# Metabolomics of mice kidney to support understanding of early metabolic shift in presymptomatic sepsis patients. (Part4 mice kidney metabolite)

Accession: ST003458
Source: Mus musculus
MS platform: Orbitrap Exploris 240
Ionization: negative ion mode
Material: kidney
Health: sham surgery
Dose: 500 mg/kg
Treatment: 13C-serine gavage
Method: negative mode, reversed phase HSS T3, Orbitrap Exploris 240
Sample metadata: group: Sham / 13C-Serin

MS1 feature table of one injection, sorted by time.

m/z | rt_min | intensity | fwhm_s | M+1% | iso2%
353.849 | 12.00 | 4.7e4 | 14 | - | -
738.767 | 12.00 | 4.5e4 | 153 | - | -
223.901 | 12.01 | 1.0e5 | 23 | - | -
278.890 | 12.01 | 4.0e4 | 22 | - | -
349.867 | 12.02 | 5.4e4 | 55 | - | -
356.129 | 12.04 | 8.0e4 | 5 | - | -
270.971 | 12.06 | 4.3e4 | 45 | - | -
170.833 | 12.07 | 4.8e4 | 77 | - | -
102.934 | 12.08 | 8.7e4 | 74 | - | -
223.901 | 12.09 | 1.1e5 | 10 | - | -
425.170 | 12.10 | 4.7e4 | 39 | - | -
519.778 | 12.16 | 4.1e4 | 28 | - | -
372.901 | 12.18 | 4.7e4 | 44 | - | -
426.829 | 12.19 | 4.4e4 | 77 | - | -
191.932 | 12.19 | 4.2e4 | 10 | - | -
149.004 | 12.23 | 4.0e4 | 37 | - | -
478.777 | 12.24 | 4.9e4 | 50 | - | -
209.919 | 12.25 | 4.8e4 | 5 | - | -
544.819 | 12.27 | 5.1e4 | 56 | - | -
679.705 | 12.27 | 4.1e4 | 4 | - | -
151.884 | 12.29 | 5.0e4 | 78 | - | -
191.932 | 12.32 | 4.5e4 | 15 | - | -
312.836 | 12.35 | 1.0e5 | 3 | - | -
201.859 | 12.35 | 5.5e4 | 7 | - | -
754.740 | 12.37 | 4.1e4 | 45 | - | -
223.901 | 12.39 | 1.1e5 | 18 | - | -
622.707 | 12.40 | 4.9e4 | 43 | - | -
464.164 | 12.41 | 8.9e4 | 7 | 31 | -
209.923 | 12.42 | 7.9e4 | 24 | - | -
747.692 | 12.42 | 5.0e4 | 116 | - | -
219.951 | 12.43 | 1.6e5 | 17 | - | -
338.874 | 12.43 | 1.5e5 | 3 | - | -
223.901 | 12.43 | 1.1e5 | 11 | - | -
500.784 | 12.43 | 7.3e4 | 3 | - | -
215.934 | 12.43 | 6.4e4 | 7 | - | -
227.796 | 12.43 | 6.0e4 | 27 | - | -
454.135 | 12.43 | 5.6e4 | 8 | - | -
527.808 | 12.43 | 4.8e4 | 28 | - | -
115.903 | 12.43 | 4.7e4 | 7 | - | -
374.132 | 12.43 | 4.2e4 | 20 | - | -
660.710 | 12.43 | 4.2e4 | 11 | - | -
162.934 | 12.43 | 4.2e4 | 12 | - | -
325.906 | 12.44 | 4.0e4 | 34 | - | -
380.922 | 12.47 | 4.1e4 | 34 | - | -
322.878 | 12.49 | 1.2e5 | 75 | - | -
190.888 | 12.50 | 4.6e4 | 39 | - | -
219.951 | 12.53 | 1.2e5 | 8 | - | -
215.934 | 12.53 | 4.3e4 | 33 | - | -
220.896 | 12.54 | 5.4e4 | 68 | - | -
136.984 | 12.57 | 4.7e4 | 143 | - | -
426.829 | 12.57 | 4.3e4 | 70 | - | -
157.863 | 12.60 | 4.3e4 | 38 | - | -
260.902 | 12.60 | 4.1e4 | 80 | - | -
216.883 | 12.61 | 4.4e4 | 71 | - | -
223.902 | 12.63 | 1.2e5 | 9 | - | -
175.962 | 12.63 | 5.0e4 | 20 | - | -
263.866 | 12.63 | 4.5e4 | 91 | - | -
654.806 | 12.63 | 4.1e4 | 34 | - | -
305.860 | 12.66 | 4.3e4 | 73 | - | -
84.991 | 12.66 | 4.3e4 | 43 | - | -
266.896 | 12.66 | 4.1e4 | 34 | - | -
324.835 | 12.67 | 4.0e4 | 105 | - | -
193.839 | 12.68 | 4.1e4 | 19 | - | -
115.903 | 12.69 | 5.2e4 | 24 | - | -
124.891 | 12.69 | 4.8e4 | 87 | - | -
297.864 | 12.69 | 4.0e4 | 8 | - | -
219.951 | 12.71 | 1.1e5 | 20 | - | -
328.890 | 12.71 | 4.0e4 | 149 | - | -
223.901 | 12.73 | 1.2e5 | 7 | - | -
304.915 | 12.74 | 4.6e4 | 3 | - | -
550.799 | 12.75 | 5.4e4 | 3 | - | -
171.886 | 12.76 | 5.8e4 | 171 | - | -
597.789 | 12.81 | 4.4e4 | 37 | - | -
518.831 | 12.81 | 4.1e4 | 34 | - | -
304.914 | 12.83 | 5.2e4 | 3 | - | -
380.922 | 12.83 | 4.2e4 | 14 | - | -
223.901 | 12.84 | 1.1e5 | 6 | - | -
489.826 | 12.84 | 4.5e4 | 88 | - | -
212.920 | 12.85 | 4.1e4 | 9 | - | -
216.870 | 12.87 | 4.1e4 | 76 | - | -
582.881 | 12.88 | 4.3e4 | 123 | - | -
189.858 | 12.88 | 4.1e4 | 43 | - | -
210.867 | 12.94 | 4.2e4 | 14 | - | -
223.901 | 12.95 | 1.3e5 | 7 | - | -
132.923 | 12.95 | 1.3e5 | 5 | - | -
102.942 | 12.95 | 4.7e4 | 12 | - | -
654.806 | 12.95 | 4.3e4 | 18 | - | -
398.887 | 12.98 | 5.0e4 | 8 | - | -
265.148 | 12.99 | 4.4e4 | 68 | - | -
477.141 | 13.00 | 1.3e5 | 7 | 28 | 46
766.053 | 13.00 | 1.1e5 | 6 | - | -
490.111 | 13.00 | 5.8e4 | 6 | - | -
756.024 | 13.00 | 5.3e4 | 5 | - | -
526.136 | 13.00 | 4.9e4 | 6 | - | -
474.193 | 13.01 | 1.6e5 | 7 | 28 | -
536.166 | 13.01 | 6.9e4 | 7 | 39 | -
429.267 | 13.01 | 5.7e4 | 6 | - | -
458.129 | 13.01 | 5.1e4 | 6 | - | -
532.151 | 13.01 | 4.6e4 | 6 | - | -
487.170 | 13.02 | 9.4e4 | 6 | - | -
135.895 | 13.02 | 4.2e4 | 86 | - | -
115.903 | 13.02 | 4.2e4 | 6 | - | -
492.108 | 13.03 | 5.1e4 | 6 | - | -
542.180 | 13.03 | 4.2e4 | 6 | - | -
223.902 | 13.05 | 1.2e5 | 5 | - | -
546.194 | 13.05 | 4.3e4 | 5 | - | -
191.946 | 13.06 | 4.3e4 | 64 | - | -
257.920 | 13.07 | 4.5e4 | 18 | - | -
212.911 | 13.09 | 3.0e5 | 3 | - | -
338.874 | 13.09 | 2.9e5 | 3 | - | -
219.951 | 13.09 | 1.9e5 | 12 | - | -
102.932 | 13.09 | 1.9e5 | 3 | - | -
515.823 | 13.09 | 1.5e5 | 3 | - | -
114.949 | 13.09 | 1.5e5 | 3 | - | -
158.939 | 13.09 | 1.4e5 | 3 | - | -
223.901 | 13.09 | 1.3e5 | 20 | - | -
498.785 | 13.09 | 1.3e5 | 3 | - | -
350.858 | 13.09 | 1.2e5 | 5 | - | -
199.851 | 13.09 | 1.1e5 | 3 | - | -
561.865 | 13.09 | 1.1e5 | 5 | - | -
175.962 | 13.09 | 1.1e5 | 3 | - | -
142.929 | 13.09 | 9.8e4 | 6 | - | -
202.929 | 13.09 | 9.0e4 | 5 | - | -
262.858 | 13.09 | 7.5e4 | 13 | - | -
131.935 | 13.09 | 7.4e4 | 3 | - | -
116.921 | 13.09 | 7.3e4 | 7 | - | -
223.951 | 13.09 | 6.3e4 | 8 | - | -
418.846 | 13.09 | 5.2e4 | 22 | - | -
678.796 | 13.09 | 4.8e4 | 6 | - | -
176.949 | 13.09 | 4.8e4 | 9 | - | -
99.962 | 13.09 | 4.7e4 | 16 | - | -
297.864 | 13.09 | 4.6e4 | 19 | - | -
147.935 | 13.09 | 4.1e4 | 14 | - | -
346.863 | 13.13 | 4.3e4 | 99 | - | -
181.907 | 13.13 | 4.2e4 | 9 | - | -
557.871 | 13.14 | 4.0e4 | 68 | - | -
624.754 | 13.15 | 4.3e4 | 72 | - | -
297.864 | 13.19 | 5.1e4 | 26 | - | -
271.874 | 13.19 | 5.1e4 | 118 | - | -
413.195 | 13.19 | 4.3e4 | 24 | - | -
309.857 | 13.20 | 4.7e4 | 51 | - | -
175.942 | 13.20 | 4.6e4 | 35 | - | -
654.806 | 13.21 | 4.8e4 | 72 | - | -
227.901 | 13.21 | 4.6e4 | 45 | - | -
276.896 | 13.22 | 4.5e4 | 16 | - | -
288.936 | 13.22 | 4.3e4 | 31 | - | -
672.780 | 13.23 | 4.3e4 | 32 | - | -
489.826 | 13.29 | 4.3e4 | 43 | - | -
754.739 | 13.30 | 4.5e4 | 27 | - | -
219.951 | 13.31 | 1.1e5 | 14 | - | -
175.961 | 13.31 | 5.2e4 | 15 | - | -
162.934 | 13.31 | 4.6e4 | 47 | - | -
312.172 | 13.31 | 4.3e4 | 5 | - | -
218.952 | 13.31 | 4.0e4 | 22 | - | -
157.863 | 13.31 | 4.0e4 | 82 | - | -
402.867 | 13.34 | 4.3e4 | 85 | - | -
304.914 | 13.37 | 5.8e4 | 34 | - | -
256.868 | 13.40 | 4.0e4 | 11 | - | -
223.901 | 13.44 | 1.0e5 | 6 | - | -
619.766 | 13.44 | 4.3e4 | 16 | - | -
519.778 | 13.46 | 4.2e4 | 30 | - | -
672.780 | 13.46 | 4.1e4 | 53 | - | -
353.849 | 13.48 | 5.0e4 | 32 | - | -
206.855 | 13.48 | 4.2e4 | 13 | - | -
312.172 | 13.52 | 5.4e4 | 10 | - | -
426.829 | 13.52 | 4.4e4 | 40 | - | -
223.901 | 13.53 | 1.2e5 | 14 | - | -
793.690 | 13.53 | 4.0e4 | 11 | - | -
544.819 | 13.54 | 5.0e4 | 40 | - | -
132.923 | 13.55 | 2.2e5 | 3 | - | -
515.823 | 13.55 | 1.9e5 | 3 | - | -
201.859 | 13.55 | 1.8e5 | 5 | - | -
338.874 | 13.55 | 1.5e5 | 3 | - | -
88.933 | 13.55 | 1.2e5 | 6 | - | -
235.827 | 13.55 | 1.1e5 | 4 | - | -
500.785 | 13.55 | 1.1e5 | 3 | - | -
199.851 | 13.55 | 1.0e5 | 3 | - | -
527.807 | 13.55 | 9.5e4 | 3 | - | -
350.858 | 13.55 | 6.8e4 | 5 | - | -
262.858 | 13.55 | 6.6e4 | 16 | - | -
161.894 | 13.55 | 6.3e4 | 126 | - | -
597.790 | 13.55 | 5.8e4 | 8 | - | -
147.935 | 13.55 | 5.3e4 | 32 | - | -
203.074 | 13.55 | 4.9e4 | 7 | - | -
365.884 | 13.55 | 4.9e4 | 39 | - | -
121.923 | 13.55 | 4.7e4 | 205 | - | -
482.811 | 13.55 | 4.7e4 | 24 | - | -
215.934 | 13.55 | 4.6e4 | 13 | - | -
223.951 | 13.55 | 4.5e4 | 26 | - | -
673.742 | 13.55 | 4.5e4 | 58 | - | -
246.908 | 13.55 | 4.3e4 | 5 | - | -
342.825 | 13.55 | 4.3e4 | 9 | - | -
355.158 | 13.55 | 4.3e4 | 4 | - | -
186.853 | 13.55 | 4.2e4 | 32 | - | -
251.938 | 13.55 | 4.0e4 | 59 | - | -
292.883 | 13.59 | 4.6e4 | 39 | - | -
200.859 | 13.60 | 3.1e5 | 3 | - | -
132.923 | 13.60 | 1.8e5 | 3 | - | -
191.946 | 13.63 | 4.0e4 | 26 | - | -
462.878 | 13.66 | 7.7e4 | 18 | - | -
